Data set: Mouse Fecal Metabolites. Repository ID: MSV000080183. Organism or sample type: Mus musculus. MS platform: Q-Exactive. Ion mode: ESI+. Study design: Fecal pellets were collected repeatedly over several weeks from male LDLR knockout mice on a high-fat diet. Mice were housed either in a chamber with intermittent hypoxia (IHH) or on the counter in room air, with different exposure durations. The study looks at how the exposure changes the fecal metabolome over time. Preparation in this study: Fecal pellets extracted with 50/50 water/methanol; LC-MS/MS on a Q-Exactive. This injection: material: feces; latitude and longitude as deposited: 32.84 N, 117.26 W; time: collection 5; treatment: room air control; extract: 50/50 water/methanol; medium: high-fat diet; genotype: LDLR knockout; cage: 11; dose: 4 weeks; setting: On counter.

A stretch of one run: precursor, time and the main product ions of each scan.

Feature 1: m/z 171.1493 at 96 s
55.0552/0.09, 67.0553/0.05, 69.0710/0.07,
70.0662/0.09, 72.0455/0.58, 72.0818/0.10,
81.0702/0.10, 83.0867/0.15, 84.0819/0.15,
86.0975/0.19, 89.0721/0.93, 89.9411/0.06,
99.0817/0.25, 107.9508/0.08, 109.1029/0.07,
111.0452/0.03, 122.0211/0.19, 125.0980/0.06,
125.9633/0.10, 126.0934/0.11, 127.0232/0.06,
130.9686/0.16, 132.0059/0.09, 148.9794/0.48,
149.9419/0.03, 150.0166/0.30, 153.0931/0.06,
171.1521/1.00

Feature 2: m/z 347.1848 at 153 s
70.0653/0.18, 72.0810/0.18, 81.0701/0.20,
86.0965/0.35, 93.0698/0.16, 95.0855/0.18,
105.0699/0.16, 107.0855/0.24, 119.0856/0.21,
131.0858/0.18, 133.1014/0.21, 135.0805/0.20,
145.0650/0.23, 145.1013/0.23, 147.0806/0.19,
159.1167/0.17, 163.0753/0.45, 164.1070/0.16,
209.1328/0.26, 265.1626/0.21, 267.1741/0.32,
283.1689/0.32, 285.1848/0.20, 288.0894/0.21,
313.1836/0.19, 329.1794/0.32, 331.1943/0.21,
347.1851/1.00

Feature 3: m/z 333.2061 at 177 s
81.0700/0.38, 93.0698/0.30, 95.0855/0.45,
105.0699/0.26, 107.0855/0.57, 109.1012/0.53,
119.0856/0.29, 121.1012/0.42, 126.0219/0.29,
133.1013/0.46, 135.1168/0.37, 137.0962/0.31,
145.1013/0.29, 147.0825/0.32, 147.1189/0.34,
159.1168/0.38, 173.1325/0.29, 191.1430/0.64,
209.1569/0.57, 211.1482/0.29, 215.1794/0.29,
241.1948/0.40, 251.1792/0.58, 259.2049/0.27,
269.1894/1.00, 287.1995/0.75, 297.1840/0.54,
315.1946/0.93

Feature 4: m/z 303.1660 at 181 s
81.0707/0.04, 93.0699/0.03, 95.0854/0.05,
105.0698/0.02, 107.0858/0.02, 109.1011/0.03,
119.0856/0.03, 121.1014/0.02, 124.0758/0.24,
126.0220/0.07, 133.1013/0.03, 137.0601/0.02,
138.0933/0.03, 145.1012/0.02, 171.1167/0.02,
180.1019/1.00, 181.1054/0.13, 229.1347/0.03,
239.1790/0.03, 241.1582/0.02, 257.1283/0.13,
257.1935/0.03, 258.1339/0.02, 285.1845/0.04,
303.1703/0.02

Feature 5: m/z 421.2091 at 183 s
70.0659/0.02, 81.0700/0.03, 86.0964/0.04,
93.0708/0.02, 95.0855/0.04, 107.0867/0.02,
119.0870/0.03, 121.1027/0.02, 126.0219/0.06,
243.0873/0.50, 244.0933/0.16, 257.1072/0.02,
269.1935/0.02, 378.0854/0.03, 378.1534/1.00,
379.1571/0.24, 380.1670/0.03, 421.2084/0.09

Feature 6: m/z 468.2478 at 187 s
69.0694/0.03, 70.0646/0.02, 81.0692/0.05,
86.0964/0.04, 93.0699/0.03, 95.0855/0.04,
99.0804/0.05, 107.0852/0.04, 109.1012/0.03,
119.0856/0.03, 120.0799/0.02, 121.1004/0.02,
126.0220/0.04, 133.1006/0.02, 145.1015/0.03,
159.1166/0.03, 180.1018/0.04, 253.1944/0.03,
271.1440/0.03, 271.2044/0.04, 285.1588/0.13,
286.1642/0.03, 343.1648/0.18, 344.1727/1.00,
345.1773/0.25, 468.2502/0.31

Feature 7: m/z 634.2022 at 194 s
70.0661/0.08, 72.0817/0.05, 86.0975/0.29,
110.0725/0.02, 120.0824/0.04, 126.0235/0.04,
148.0063/0.10, 173.1314/0.02, 180.1045/0.05,
199.1840/0.07, 227.1787/0.02, 462.2747/0.03,
500.2262/0.06, 518.2370/0.06, 520.2849/0.05,
536.1623/0.05, 536.2360/1.00, 537.2383/0.33,
538.2489/0.07, 554.2595/0.07

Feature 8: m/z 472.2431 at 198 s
70.0654/0.02, 86.0965/0.05, 103.0401/0.02,
124.0759/0.05, 126.0221/0.03, 168.0657/0.06,
180.1020/1.00, 181.1055/0.11, 303.1695/0.22,
304.1728/0.04, 347.1599/0.28, 348.1638/0.06,
472.2466/0.03

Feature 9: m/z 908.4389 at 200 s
107.0858/0.04, 126.0221/0.41, 145.1032/0.03,
159.1189/0.07, 185.1326/0.04, 199.1484/0.07,
208.0640/0.14, 209.1326/0.16, 210.1393/0.03,
213.1641/0.08, 227.1433/0.14, 227.1830/0.06,
228.1504/0.03, 241.1952/0.04, 267.1754/0.05,
319.2419/0.25, 320.2447/0.07, 337.2520/0.49,
338.2559/0.14, 343.1653/0.23, 344.1718/0.09,
462.2674/1.00, 463.2708/0.29, 464.2795/0.05,
480.2783/0.31, 481.2816/0.09, 498.2891/0.07,
591.3196/0.05

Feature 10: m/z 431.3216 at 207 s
81.0700/1.00, 93.0708/0.42, 95.0855/0.73,
99.0805/0.43, 101.0598/0.38, 107.0856/0.61,
109.1013/0.98, 119.0856/0.37, 121.1013/0.52,
125.0976/0.40, 126.0222/0.37, 131.0874/0.35,
133.1013/0.51, 135.1169/0.38, 145.1016/0.45,
147.1173/0.42, 157.1010/0.46, 159.1169/0.69,
161.1325/0.42, 171.1168/0.39, 213.1633/0.42,
253.1949/0.70, 255.2109/0.69, 271.2052/0.74,
379.3009/0.37, 395.2945/0.71, 413.3045/0.60,
431.3165/0.66

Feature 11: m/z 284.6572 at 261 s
56.9657/0.05, 81.0700/0.05, 83.0857/0.04,
85.0656/0.02, 95.0865/0.04, 105.0712/0.03,
107.0867/0.04, 169.0697/0.06, 170.0776/0.05,
183.0885/0.04, 196.0938/0.04, 197.1091/0.04,
203.1014/0.04, 206.1174/0.16, 214.1114/0.08,
215.1191/0.36, 223.1166/0.28, 224.0945/0.03,
224.1245/1.00, 225.1309/0.03, 232.1218/0.19,
233.1295/0.42, 236.1379/0.02, 241.1269/0.07,
242.1349/0.25, 245.1391/0.05, 251.1444/0.03,
254.1444/0.14

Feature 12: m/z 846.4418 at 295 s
69.0337/0.04, 107.0856/0.04, 119.0857/1.00,
120.0890/0.10, 129.0548/0.03, 135.0806/0.29,
136.0841/0.03, 147.0652/0.02, 281.1377/0.04,
415.2116/0.12, 416.2148/0.03

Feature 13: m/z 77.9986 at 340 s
52.0187/1.00, 53.0030/0.06, 55.0183/0.08,
61.0114/0.02, 63.9981/0.13, 72.9374/0.18

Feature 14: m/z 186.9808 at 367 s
88.0215/0.17, 106.0401/0.10, 106.9044/0.07,
107.0603/0.10, 116.9517/0.36, 117.9596/0.27,
118.9675/0.49, 119.9752/1.00, 120.0558/0.08,
121.9672/0.19, 121.9741/0.08, 123.9645/0.13,
123.9820/0.19, 126.0551/0.08, 134.9623/0.30,
135.9708/0.13, 141.9836/0.12, 146.0731/0.13,
146.9978/0.39, 147.0682/0.30, 147.0807/0.21,
148.0887/0.10, 161.0841/0.08, 162.9946/0.19,
163.9648/0.26, 164.9933/0.22, 165.0104/0.89,
165.0771/0.10

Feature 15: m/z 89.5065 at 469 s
55.9348/0.05, 56.9652/0.04, 57.9351/0.08,
72.9372/0.47, 74.9376/0.02, 74.9977/0.04,
77.9987/0.08, 84.9456/0.04, 86.0063/0.03,
87.0039/1.00, 88.0041/0.57

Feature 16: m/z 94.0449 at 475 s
62.0241/0.04, 67.9351/0.03, 70.9422/0.02,
71.0293/1.00, 72.0281/0.18, 80.0345/0.27,
81.0339/0.04, 91.0009/0.05, 91.9996/0.03
